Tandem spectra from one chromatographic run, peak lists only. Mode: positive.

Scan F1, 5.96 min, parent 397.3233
{"ions": [[191.1398, 5], [210.1125, 4], [213.0571, 13], [223.1255, 4], [287.0220, 6], [377.2989, 4], [379.3127, 100], [380.3177, 38], [381.3274, 4], [395.3292, 4]]}

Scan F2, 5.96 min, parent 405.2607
{"ions": [[181.1120, 8], [184.0322, 8], [191.1169, 6], [227.1410, 6], [231.0732, 6], [266.0647, 7], [284.2574, 6], [339.0389, 6], [347.1741, 6], [405.2627, 100]]}

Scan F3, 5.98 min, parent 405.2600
{"ions": [[226.2259, 10], [228.9945, 11], [231.1008, 12], [285.0356, 11], [299.0635, 9], [369.2451, 8], [372.1711, 11], [387.2209, 14], [389.1019, 9], [405.2589, 100]]}

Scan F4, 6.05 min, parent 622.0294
{"ions": [[229.1507, 7], [250.0601, 8], [279.1898, 7], [337.1090, 13], [481.2406, 8], [526.0803, 8], [540.0135, 17], [574.9633, 7], [602.3978, 12], [622.0325, 100]]}

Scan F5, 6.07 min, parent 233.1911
{"ions": [[173.0795, 12], [201.1248, 17], [202.1360, 10], [217.1568, 65], [218.1582, 22], [233.1922, 100]]}

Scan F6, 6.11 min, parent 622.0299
{"ions": [[183.9571, 8], [184.0712, 8], [330.1458, 8], [330.9579, 10], [475.9968, 10], [477.9867, 8], [533.0222, 9], [540.0154, 11], [541.0081, 8], [622.0317, 100]]}

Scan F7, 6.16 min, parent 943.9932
{"ions": [[179.0708, 16], [269.0015, 17], [311.1883, 16], [405.0745, 14], [545.0145, 15], [616.0285, 14], [724.9923, 15], [731.1467, 15], [781.0170, 15], [943.9838, 100]]}

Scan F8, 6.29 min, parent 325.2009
{"ions": [[163.0351, 8], [191.1103, 9], [205.1046, 8], [209.1193, 100], [209.1558, 8], [210.1214, 14], [221.1003, 12], [258.1712, 11], [259.2015, 8], [266.2304, 8]]}

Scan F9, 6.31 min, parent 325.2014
{"ions": [[175.1417, 11], [181.1244, 14], [209.1164, 100], [210.1240, 22], [211.1252, 24], [247.0827, 11], [252.1260, 11], [284.1519, 13], [307.2183, 13], [323.0315, 11]]}

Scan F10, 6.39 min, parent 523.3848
{"ions": [[218.1264, 18], [226.1333, 16], [291.0753, 21], [299.0625, 17], [380.3766, 17], [453.9558, 18], [477.3633, 15], [511.9141, 22], [520.3343, 100], [521.3455, 19]]}

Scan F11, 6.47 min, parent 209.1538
{"ions": [[179.0778, 9], [190.0762, 5], [192.0919, 7], [193.0871, 8], [193.1191, 8], [194.0975, 100], [194.1379, 11], [195.0990, 20], [195.1250, 7], [209.1539, 33]]}

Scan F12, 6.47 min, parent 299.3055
{"ions": [[177.1673, 3], [187.1112, 8], [199.1146, 3], [219.2162, 4], [231.8746, 4], [245.1539, 3], [282.2781, 100], [283.2807, 34], [284.2810, 11]]}

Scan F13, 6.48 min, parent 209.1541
{"ions": [[192.0815, 9], [193.0864, 20], [194.0973, 100], [195.1029, 55], [209.1552, 63]]}

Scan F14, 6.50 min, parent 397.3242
{"ions": [[296.2963, 44], [297.2958, 5], [379.3136, 100], [379.3709, 4], [380.3172, 38], [381.3123, 7], [382.3188, 3], [397.3249, 8]]}

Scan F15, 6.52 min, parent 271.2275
{"ions": [[167.0224, 15], [195.1235, 15], [223.2029, 8], [237.0034, 9], [241.0758, 9], [242.0822, 9], [243.0936, 100], [244.0916, 18], [253.1152, 13]]}

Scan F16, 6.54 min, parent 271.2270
{"ions": [[177.1673, 15], [179.1087, 16], [181.1264, 20], [190.0665, 22], [209.1691, 21], [210.1674, 15], [210.1957, 24], [242.1645, 9], [243.0950, 100], [244.0939, 49]]}

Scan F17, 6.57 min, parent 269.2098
{"ions": [[170.0943, 60], [192.0912, 59], [199.0860, 58], [205.0653, 63], [208.1752, 84], [243.0849, 100], [244.0935, 51], [267.1526, 47], [267.2764, 38]]}

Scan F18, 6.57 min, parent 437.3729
{"ions": [[185.1315, 35], [259.2015, 56], [359.3304, 47], [375.3316, 60], [380.3058, 32], [384.3325, 30], [385.3074, 93], [386.3141, 46], [403.3224, 100], [404.3109, 25]]}

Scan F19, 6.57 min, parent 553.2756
{"ions": [[175.0213, 12], [226.9419, 8], [245.2263, 11], [253.8679, 11], [267.1720, 10], [347.1768, 14], [421.4959, 9], [510.2379, 10], [550.4166, 11], [553.2792, 100]]}

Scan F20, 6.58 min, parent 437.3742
{"ions": [[283.1425, 12], [303.2355, 14], [329.3251, 12], [368.3036, 12], [376.3232, 15], [384.3307, 22], [385.3086, 100], [386.3179, 11], [402.3361, 13], [403.3205, 42]]}

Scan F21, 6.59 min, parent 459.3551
{"ions": [[209.1111, 8], [223.1079, 6], [227.1969, 6], [244.0604, 5], [275.1292, 6], [310.0052, 7], [363.1462, 6], [377.1203, 6], [387.1013, 7], [459.3550, 100]]}

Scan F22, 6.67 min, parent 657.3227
{"ions": [[330.1850, 12], [391.2049, 23], [432.2125, 20], [466.1985, 13], [567.3536, 10], [584.2921, 32], [585.2976, 44], [586.3034, 15], [654.3259, 18], [657.3280, 100]]}

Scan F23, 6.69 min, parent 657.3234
{"ions": [[345.1624, 20], [373.2006, 18], [422.1492, 16], [527.0741, 15], [584.2913, 19], [585.3046, 50], [586.3051, 63], [654.3290, 47], [655.3367, 14], [657.3151, 100]]}

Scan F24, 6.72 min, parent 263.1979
{"ions": [[183.0913, 22], [184.0999, 100], [184.1650, 10], [184.8584, 10], [185.1063, 9], [186.0960, 8], [190.1056, 13], [220.1149, 7], [235.0842, 7], [237.0242, 9]]}

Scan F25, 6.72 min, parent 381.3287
{"ions": [[187.1180, 16], [270.1556, 12], [280.9103, 9], [289.1905, 9], [338.2103, 10], [347.2781, 11], [349.2914, 9], [363.3174, 27], [364.3364, 11], [381.3319, 100]]}

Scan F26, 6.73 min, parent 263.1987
{"ions": [[184.1003, 100], [185.1030, 36], [189.1643, 8], [212.1223, 8], [229.1542, 10], [261.1894, 10]]}

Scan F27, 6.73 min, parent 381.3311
{"ions": [[185.1562, 59], [185.2335, 39], [186.1523, 37], [202.0830, 42], [321.2578, 46], [362.1691, 45], [362.3098, 58], [363.3197, 100], [364.3281, 57], [366.3066, 52]]}

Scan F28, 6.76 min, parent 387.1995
{"ions": [[185.1578, 25], [225.0757, 8], [327.1785, 100], [328.1824, 27], [357.1835, 17], [360.2036, 10], [365.2392, 10], [369.1725, 9], [370.3202, 10], [387.2045, 26]]}

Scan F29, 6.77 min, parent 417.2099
{"ions": [[243.0202, 12], [285.1780, 10], [288.1886, 10], [327.1769, 100], [360.2876, 10], [369.2385, 11], [387.2062, 26], [400.1736, 10], [415.3033, 22], [417.2068, 49]]}

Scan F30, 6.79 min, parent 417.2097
{"ions": [[215.0606, 10], [245.0648, 17], [327.1767, 100], [328.1799, 10], [357.1828, 10], [357.2068, 9], [383.1524, 11], [387.2003, 42], [415.3024, 13], [417.2080, 20]]}

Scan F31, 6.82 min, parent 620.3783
{"ions": [[217.1233, 100], [218.1261, 12], [227.1233, 5], [295.1899, 5], [319.2373, 5], [325.2822, 5], [369.2429, 5], [373.9611, 6], [415.9623, 11], [540.0115, 6]]}

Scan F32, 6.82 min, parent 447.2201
{"ions": [[245.0633, 16], [275.0747, 9], [327.1773, 100], [328.1781, 18], [357.1807, 15], [387.1965, 15], [417.2128, 27], [418.2139, 11], [432.1997, 8], [447.2197, 56]]}

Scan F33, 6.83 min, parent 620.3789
{"ions": [[162.0704, 8], [217.1227, 100], [218.1229, 19], [307.2164, 6], [322.2060, 8], [333.2402, 12], [347.2182, 10], [365.1295, 13], [369.2037, 7], [539.9985, 12]]}

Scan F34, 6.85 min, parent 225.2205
{"ions": [[186.0492, 18], [193.0877, 28], [195.0995, 12], [208.1100, 100], [209.1120, 8]]}

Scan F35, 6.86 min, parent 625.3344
{"ions": [[299.2613, 8], [337.1007, 7], [432.1991, 7], [433.2220, 17], [478.0072, 8], [483.1449, 7], [540.0056, 8], [622.0332, 19], [623.3171, 42], [625.3319, 100]]}

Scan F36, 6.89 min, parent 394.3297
{"ions": [[187.1523, 10], [196.1481, 9], [203.1148, 8], [219.1516, 8], [259.1260, 8], [278.0948, 6], [299.1252, 6], [307.1476, 6], [379.3159, 100], [394.3271, 80]]}

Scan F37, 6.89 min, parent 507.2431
{"ions": [[245.0614, 45], [275.0714, 59], [327.1809, 100], [387.2012, 51], [388.1974, 40], [417.2033, 81], [447.2282, 94], [448.2244, 43], [477.2379, 42], [507.2402, 36]]}

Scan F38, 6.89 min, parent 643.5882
{"ions": [[319.2071, 14], [374.3087, 13], [377.2647, 14], [383.2579, 20], [391.3105, 45], [392.3115, 17], [407.3310, 12], [413.2209, 15], [466.6676, 16], [641.3241, 100]]}

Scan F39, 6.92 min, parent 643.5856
{"ions": [[333.2098, 9], [345.2297, 8], [353.2029, 8], [382.1690, 7], [391.3044, 37], [392.2999, 16], [442.4659, 7], [459.2101, 7], [641.3292, 100], [643.5892, 15]]}

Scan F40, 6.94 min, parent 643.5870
{"ions": [[211.1360, 13], [337.0962, 10], [370.3214, 9], [391.3057, 49], [392.3075, 13], [393.3107, 9], [434.1813, 10], [553.0896, 10], [641.3270, 100], [643.5848, 12]]}

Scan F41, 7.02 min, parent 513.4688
{"ions": [[261.1849, 27], [261.2303, 6], [264.9601, 6], [275.1465, 6], [301.1444, 16], [313.2921, 11], [332.3064, 7], [473.1674, 6], [495.4691, 10], [513.4689, 100]]}

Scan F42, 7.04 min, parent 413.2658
{"ions": [[210.9646, 7], [301.2655, 7], [313.2730, 7], [314.2872, 20], [317.2780, 7], [351.2012, 9], [369.2442, 8], [371.2041, 6], [397.2484, 8], [413.2696, 100]]}

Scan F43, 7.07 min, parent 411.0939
{"ions": [[214.0097, 56], [225.0439, 47], [227.0409, 81], [228.0415, 56], [299.0552, 100], [303.0561, 48], [314.2917, 95], [395.2096, 45], [409.2985, 46], [411.0948, 64]]}

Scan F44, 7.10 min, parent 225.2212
{"ions": [[207.0355, 75], [208.1224, 39], [209.0110, 100], [212.0088, 22], [223.1805, 50]]}

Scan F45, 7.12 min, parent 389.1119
{"ions": [[207.0296, 18], [223.0647, 29], [225.0430, 100], [226.0445, 16], [227.0260, 23], [261.0754, 20], [281.0508, 21], [299.0592, 41], [300.0626, 14], [370.0867, 11]]}

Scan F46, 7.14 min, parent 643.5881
{"ions": [[254.1043, 12], [389.2929, 12], [391.3030, 100], [392.3036, 38], [393.3260, 13], [407.2952, 28], [640.3148, 15], [640.3882, 16], [641.3282, 58], [643.5856, 30]]}

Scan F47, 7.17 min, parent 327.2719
{"ions": [[179.0798, 10], [222.1068, 12], [224.2272, 11], [238.0521, 13], [264.2678, 10], [292.2572, 12], [293.1722, 12], [310.3108, 100], [325.2852, 13], [327.2719, 15]]}

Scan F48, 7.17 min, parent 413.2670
{"ions": [[204.1839, 3], [225.0778, 6], [287.1359, 3], [314.2873, 21], [315.2870, 7], [324.0226, 4], [369.2496, 4], [387.2542, 6], [395.2647, 4], [413.2662, 100]]}

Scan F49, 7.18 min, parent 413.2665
{"ions": [[205.2012, 4], [275.2747, 3], [276.1491, 4], [285.2221, 3], [314.2853, 25], [315.2859, 10], [342.3135, 8], [343.3180, 4], [411.2627, 7], [413.2651, 100]]}

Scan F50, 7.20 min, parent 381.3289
{"ions": [[197.0095, 5], [245.0693, 5], [250.1985, 6], [348.2890, 8], [349.2060, 9], [363.3147, 26], [364.3276, 6], [365.2924, 13], [365.3291, 6], [381.3287, 100]]}

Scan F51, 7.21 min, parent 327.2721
{"ions": [[202.0971, 38], [215.1755, 38], [216.1590, 33], [219.1380, 38], [222.1020, 42], [225.1518, 44], [239.1083, 31], [310.3069, 100], [311.3120, 65], [312.2042, 35]]}

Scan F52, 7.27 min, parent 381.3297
{"ions": [[189.1639, 6], [207.1044, 5], [309.1544, 5], [343.1822, 5], [347.2857, 6], [348.2958, 5], [363.3162, 16], [365.2937, 7], [379.3190, 6], [381.3286, 100]]}

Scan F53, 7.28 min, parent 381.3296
{"ions": [[206.1206, 5], [230.1079, 4], [266.0285, 4], [325.3404, 3], [345.2321, 4], [347.2895, 9], [363.3224, 23], [364.3186, 5], [365.2992, 9], [381.3280, 100]]}

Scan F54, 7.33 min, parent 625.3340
{"ions": [[321.2411, 13], [328.2766, 8], [569.2742, 10], [605.3027, 10], [606.3124, 8], [607.3281, 19], [622.0240, 18], [623.3184, 16], [623.3381, 17], [625.3301, 100]]}

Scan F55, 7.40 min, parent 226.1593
{"ions": [[167.0710, 8], [182.0943, 8], [183.1037, 44], [183.1446, 6], [184.1117, 52], [185.1139, 18], [196.1104, 6], [203.1439, 8], [211.0798, 6], [226.1565, 100]]}

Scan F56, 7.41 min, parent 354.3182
{"ions": [[236.1108, 61], [246.9225, 60], [274.1304, 59], [292.2177, 55], [302.1980, 54], [313.3267, 70], [319.2622, 66], [321.2180, 100], [322.0170, 64], [339.2283, 58]]}

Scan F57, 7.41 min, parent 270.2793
{"ions": [[215.2205, 13], [242.1203, 8], [242.9606, 6], [244.0611, 9], [270.2820, 100]]}

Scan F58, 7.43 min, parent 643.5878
{"ions": [[333.1888, 7], [352.2324, 5], [375.2960, 5], [391.3032, 100], [392.3050, 19], [407.3022, 12], [408.3052, 7], [448.0958, 7], [641.1212, 8], [643.5826, 7]]}

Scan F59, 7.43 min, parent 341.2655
{"ions": [[191.1006, 17], [193.0829, 12], [209.1364, 15], [233.2374, 17], [265.1548, 11], [281.3041, 11], [282.0533, 15], [287.0414, 15], [293.2086, 14], [341.2650, 100]]}

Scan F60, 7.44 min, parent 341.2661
{"ions": [[209.1289, 4], [233.0317, 5], [248.2510, 4], [251.1771, 11], [259.1243, 4], [261.0997, 4], [295.1721, 15], [308.2356, 4], [324.3580, 4], [341.2671, 100]]}

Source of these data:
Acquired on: maXis
Method: C18 reversed phase, ESI, maXis Q-TOF
Run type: blank
Title: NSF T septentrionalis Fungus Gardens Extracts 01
